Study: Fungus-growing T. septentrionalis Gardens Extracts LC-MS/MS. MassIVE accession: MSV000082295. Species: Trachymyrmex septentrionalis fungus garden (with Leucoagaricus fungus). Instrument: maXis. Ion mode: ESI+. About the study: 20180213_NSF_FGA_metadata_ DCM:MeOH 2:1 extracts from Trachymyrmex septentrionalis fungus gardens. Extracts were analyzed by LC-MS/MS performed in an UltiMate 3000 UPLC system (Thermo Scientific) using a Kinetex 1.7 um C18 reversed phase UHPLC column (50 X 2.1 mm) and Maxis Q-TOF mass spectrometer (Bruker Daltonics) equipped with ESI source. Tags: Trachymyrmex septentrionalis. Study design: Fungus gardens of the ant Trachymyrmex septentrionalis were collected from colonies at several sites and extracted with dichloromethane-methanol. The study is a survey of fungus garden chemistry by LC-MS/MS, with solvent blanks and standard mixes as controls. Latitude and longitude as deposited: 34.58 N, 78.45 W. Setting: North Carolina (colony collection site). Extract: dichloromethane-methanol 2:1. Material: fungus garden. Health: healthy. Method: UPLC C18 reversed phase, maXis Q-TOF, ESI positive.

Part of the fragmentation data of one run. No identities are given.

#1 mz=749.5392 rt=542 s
747.530, 74%
747.452, 44%
746.599, 44%
705.514, 95%
705.452, 54%
611.446, 87%
327.084, 66%
197.079, 44%
164.012, 100%
148.085, 42%

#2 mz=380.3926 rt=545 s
380.393, 27%
300.318, 3%
299.318, 23%
298.314, 100%
257.268, 3%
256.268, 26%
199.967, 11%
166.987, 3%
165.984, 4%
102.091, 2%

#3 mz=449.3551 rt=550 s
449.361, 100%
447.292, 3%
432.392, 3%
403.327, 3%
337.239, 7%
203.139, 4%
168.001, 5%
123.074, 4%
110.060, 3%
98.984, 3%

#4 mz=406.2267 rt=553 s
326.353, 3%
265.262, 3%
247.250, 3%
170.001, 12%
169.001, 6%
167.995, 100%
166.991, 11%
166.964, 3%
162.112, 3%
95.098, 3%

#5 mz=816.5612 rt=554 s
816.552, 100%
815.038, 11%
814.542, 54%
813.578, 11%
757.547, 14%
756.521, 12%
754.517, 8%
721.509, 9%
704.455, 9%
362.158, 14%

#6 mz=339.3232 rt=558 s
284.300, 5%
283.047, 5%
265.257, 5%
257.274, 12%
256.313, 7%
256.265, 100%
153.121, 6%
125.128, 4%
125.099, 6%
107.116, 5%

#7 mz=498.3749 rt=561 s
241.108, 12%
239.090, 6%
223.106, 11%
208.126, 8%
207.117, 100%
163.055, 6%
137.043, 74%
130.074, 11%
129.069, 62%
121.065, 6%

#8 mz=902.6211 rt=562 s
902.615, 100%
898.629, 9%
874.598, 9%
684.569, 11%
542.314, 9%
407.216, 11%
280.161, 8%
264.205, 9%
231.182, 9%
157.129, 15%

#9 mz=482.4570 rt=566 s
480.485, 2%
244.222, 16%
199.222, 13%
198.217, 100%
96.087, 2%
95.088, 4%

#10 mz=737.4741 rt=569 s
735.534, 51%
735.463, 33%
719.492, 35%
575.455, 100%
381.314, 26%
308.162, 98%
308.128, 38%
288.115, 38%
262.158, 30%
244.140, 34%

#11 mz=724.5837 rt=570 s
585.503, 39%
429.288, 50%
394.277, 31%
393.278, 81%
308.143, 100%
252.236, 34%
235.201, 31%
216.135, 30%
164.008, 71%
159.076, 50%

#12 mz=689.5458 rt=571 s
689.549, 100%
687.579, 61%
687.535, 21%
672.513, 20%
575.466, 36%
395.333, 21%
377.318, 24%
137.071, 63%
116.069, 19%
115.084, 30%

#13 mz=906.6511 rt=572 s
903.621, 35%
903.115, 50%
625.446, 35%
438.266, 27%
420.251, 55%
402.237, 36%
395.288, 40%
282.205, 35%
264.195, 100%
231.171, 30%

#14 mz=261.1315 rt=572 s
261.135, 100%
242.123, 5%
219.161, 9%
179.080, 6%
178.085, 9%
168.082, 10%
161.094, 12%
159.094, 10%
145.091, 9%

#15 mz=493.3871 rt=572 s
493.382, 96%
491.446, 4%
401.165, 3%
383.264, 5%
382.263, 15%
381.258, 100%
273.798, 3%
269.135, 33%
224.162, 3%
223.126, 10%

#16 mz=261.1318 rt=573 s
261.131, 100%
230.853, 8%
215.064, 7%
203.118, 6%
202.871, 5%
199.234, 4%
184.101, 4%
178.134, 10%
161.072, 16%
138.104, 8%

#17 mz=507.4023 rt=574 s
507.396, 100%
505.420, 16%
352.289, 13%
286.299, 13%
194.134, 14%
190.157, 14%
177.159, 13%
168.990, 16%
167.995, 76%
99.067, 17%

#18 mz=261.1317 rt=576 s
261.131, 100%
232.178, 6%
202.093, 5%
200.147, 6%
184.103, 13%
178.120, 7%
178.093, 10%
146.101, 8%
137.086, 7%

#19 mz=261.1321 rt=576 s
261.132, 100%
259.198, 8%
222.858, 10%
210.242, 14%
202.864, 12%
186.966, 5%
159.125, 8%
134.096, 11%

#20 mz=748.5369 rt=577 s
748.530, 100%
746.142, 14%
745.546, 25%
689.506, 17%
688.516, 49%
666.523, 15%
609.495, 17%
554.417, 17%
228.090, 18%
195.005, 15%

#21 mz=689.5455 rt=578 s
689.545, 100%
687.576, 21%
672.509, 14%
671.545, 11%
575.464, 27%
411.335, 12%
377.317, 13%
349.284, 10%
137.071, 69%
115.088, 11%

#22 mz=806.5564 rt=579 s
806.544, 100%
803.494, 5%
803.217, 5%
593.385, 4%
463.298, 4%
235.152, 7%
197.077, 6%
181.092, 4%
173.129, 5%
105.070, 5%

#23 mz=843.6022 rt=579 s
843.607, 100%
841.618, 7%
841.515, 8%
783.593, 8%
775.513, 7%
675.536, 7%
601.447, 8%
275.204, 7%
263.327, 7%
124.084, 17%

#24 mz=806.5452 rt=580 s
806.542, 100%
804.586, 4%
803.659, 5%
802.521, 4%
641.544, 6%
417.029, 4%
349.239, 4%
234.169, 4%
157.122, 5%
135.138, 4%

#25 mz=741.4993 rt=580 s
741.494, 100%
739.512, 14%
739.039, 10%
603.527, 17%
599.494, 13%
575.428, 13%
263.252, 9%
201.169, 9%
197.088, 11%
195.000, 10%

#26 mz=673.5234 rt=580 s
497.366, 8%
338.241, 8%
337.230, 35%
265.179, 17%
194.114, 5%
193.119, 43%
178.092, 10%
177.088, 100%
137.072, 5%
115.089, 9%

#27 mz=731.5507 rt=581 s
731.561, 100%
729.640, 10%
729.586, 21%
728.991, 9%
728.500, 17%
727.494, 10%
616.491, 11%
590.525, 17%
589.517, 20%
589.463, 10%

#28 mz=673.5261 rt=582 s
561.440, 14%
497.384, 15%
377.312, 14%
337.234, 34%
265.176, 44%
193.119, 40%
178.087, 24%
177.089, 100%
116.092, 13%
115.087, 62%

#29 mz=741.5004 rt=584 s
741.502, 100%
739.589, 8%
739.493, 15%
702.444, 6%
701.445, 11%
698.509, 6%
603.534, 5%
576.451, 5%
575.449, 6%
109.101, 8%

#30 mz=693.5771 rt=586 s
693.570, 39%
429.331, 23%
412.317, 15%
411.320, 47%
395.326, 15%
375.302, 29%
265.253, 20%
133.097, 13%
116.069, 22%
115.085, 100%

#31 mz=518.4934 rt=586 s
450.444, 6%
449.447, 19%
448.449, 63%
428.385, 7%
313.326, 25%
312.324, 100%
252.229, 9%
182.194, 35%
121.106, 8%
96.094, 6%

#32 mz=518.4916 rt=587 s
450.441, 13%
449.448, 10%
448.446, 51%
313.332, 18%
312.325, 100%
252.234, 7%
182.194, 26%
149.135, 8%
136.117, 7%
123.121, 7%

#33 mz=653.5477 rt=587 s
651.568, 16%
403.318, 20%
375.281, 20%
357.279, 22%
352.293, 19%
351.296, 19%
339.289, 21%
333.293, 16%
116.087, 15%
115.088, 100%

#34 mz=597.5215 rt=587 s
387.324, 23%
369.310, 33%
352.295, 38%
351.304, 30%
333.283, 29%
324.260, 17%
323.202, 16%
159.070, 17%
116.068, 23%
115.089, 100%

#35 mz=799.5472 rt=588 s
781.532, 3%
707.525, 11%
706.524, 46%
705.521, 100%
305.099, 3%
229.084, 14%
228.079, 5%
215.069, 2%
214.059, 2%
213.052, 10%

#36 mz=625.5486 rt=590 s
624.033, 10%
623.042, 36%
622.037, 100%
540.011, 21%
370.321, 10%
369.318, 17%
352.301, 19%
351.298, 20%
116.072, 10%
115.088, 48%

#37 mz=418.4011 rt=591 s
418.396, 100%
416.412, 6%
401.410, 13%
189.104, 10%

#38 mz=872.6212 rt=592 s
872.611, 100%
870.591, 14%
813.597, 9%
812.606, 11%
760.485, 5%
701.476, 5%
700.460, 7%
362.157, 16%
316.152, 5%
272.167, 6%

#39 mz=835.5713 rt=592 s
835.574, 100%
833.549, 9%
832.015, 7%
831.548, 7%
689.526, 6%
668.579, 7%
667.557, 7%
639.554, 9%
213.154, 6%
157.110, 7%

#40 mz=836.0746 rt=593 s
836.066, 100%
761.644, 7%
669.554, 6%
668.568, 6%
667.570, 7%
664.572, 6%
633.377, 6%
215.164, 13%
173.137, 8%
111.067, 9%

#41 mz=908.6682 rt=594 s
625.453, 32%
494.360, 35%
422.263, 62%
404.259, 41%
397.308, 26%
335.236, 56%
284.227, 25%
266.215, 100%
256.130, 36%
231.171, 35%

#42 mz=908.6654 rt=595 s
643.471, 37%
625.449, 43%
494.362, 33%
422.258, 89%
404.255, 40%
335.236, 35%
335.215, 48%
266.212, 100%
256.124, 43%
187.106, 41%

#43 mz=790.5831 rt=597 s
790.575, 100%
788.583, 25%
787.581, 29%
787.504, 5%
786.587, 23%
675.463, 10%
672.547, 6%
671.571, 6%
577.360, 6%
184.076, 5%

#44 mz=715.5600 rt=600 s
715.561, 100%
713.556, 22%
712.551, 19%
669.394, 30%
573.494, 18%
565.349, 20%
241.077, 29%
195.067, 18%
195.003, 23%
137.070, 46%

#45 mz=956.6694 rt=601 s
956.682, 100%
954.713, 15%
954.673, 8%
953.681, 20%
844.609, 10%
700.428, 15%
443.216, 9%
399.216, 8%
215.149, 8%
115.089, 9%

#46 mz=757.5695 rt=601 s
757.572, 100%
755.510, 6%
740.535, 4%
738.545, 5%
727.507, 4%
691.494, 5%
645.441, 11%
515.396, 5%
431.246, 9%
197.085, 8%

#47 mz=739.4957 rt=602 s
739.503, 100%
737.595, 9%
737.531, 16%
736.556, 8%
671.525, 9%
599.491, 8%
392.263, 10%
391.239, 8%
162.106, 7%
120.968, 11%

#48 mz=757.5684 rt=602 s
757.563, 100%
755.505, 5%
738.558, 5%
645.446, 10%
516.366, 5%
515.374, 18%
515.306, 5%
432.231, 6%
431.253, 6%
234.116, 6%

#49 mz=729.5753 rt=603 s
727.978, 60%
727.487, 72%
726.815, 64%
726.544, 100%
726.453, 69%
196.098, 86%
185.133, 59%
167.991, 59%
120.964, 76%
95.093, 54%

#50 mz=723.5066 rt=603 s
723.498, 100%
721.621, 33%
721.473, 24%
720.531, 17%
584.382, 18%
583.352, 58%
563.510, 26%
443.195, 16%
197.081, 35%
120.967, 22%

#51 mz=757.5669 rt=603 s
757.572, 100%
755.557, 8%
725.562, 12%
645.452, 13%
516.381, 10%
515.383, 9%
431.241, 10%
197.084, 7%
121.100, 8%
109.104, 8%

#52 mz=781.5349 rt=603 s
781.539, 100%
742.502, 14%
741.491, 27%
712.539, 17%
711.526, 20%
521.396, 30%
409.188, 18%
391.258, 34%
336.134, 14%
291.139, 25%

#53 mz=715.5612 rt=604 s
715.564, 100%
712.948, 20%
712.502, 18%
698.537, 19%
601.478, 24%
575.520, 17%
574.484, 16%
239.054, 26%
195.002, 16%
137.068, 22%

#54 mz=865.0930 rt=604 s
865.100, 100%
863.551, 9%
862.535, 9%
861.723, 13%
861.606, 14%
861.534, 12%
854.931, 8%
829.902, 9%
580.383, 8%
222.112, 9%

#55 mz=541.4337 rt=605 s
539.530, 29%
402.293, 28%
401.276, 100%
298.343, 26%
280.145, 22%
264.035, 21%
261.115, 77%
202.131, 28%
156.086, 23%
104.971, 23%

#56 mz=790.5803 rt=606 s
790.574, 100%
788.610, 5%
788.566, 4%
787.596, 4%
787.551, 7%
787.031, 5%
786.553, 8%
726.539, 4%
678.455, 7%
279.090, 5%

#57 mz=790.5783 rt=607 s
790.579, 100%
787.583, 9%
786.558, 14%
726.565, 6%
725.561, 9%
679.483, 7%
678.458, 9%
672.522, 7%
436.385, 7%
133.114, 8%

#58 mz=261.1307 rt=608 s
246.895, 35%
231.874, 46%
230.873, 42%
203.134, 100%
201.180, 50%
196.874, 57%
177.109, 60%
136.071, 80%
124.082, 44%

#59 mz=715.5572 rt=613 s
715.553, 100%
713.521, 33%
712.561, 32%
712.524, 30%
601.473, 29%
577.529, 19%
167.989, 13%
163.033, 13%
137.070, 20%
117.957, 12%

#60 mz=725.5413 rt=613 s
725.537, 100%
723.522, 31%
684.419, 34%
683.420, 63%
234.114, 27%
197.073, 72%
196.104, 30%
137.067, 41%
120.963, 27%
105.065, 29%
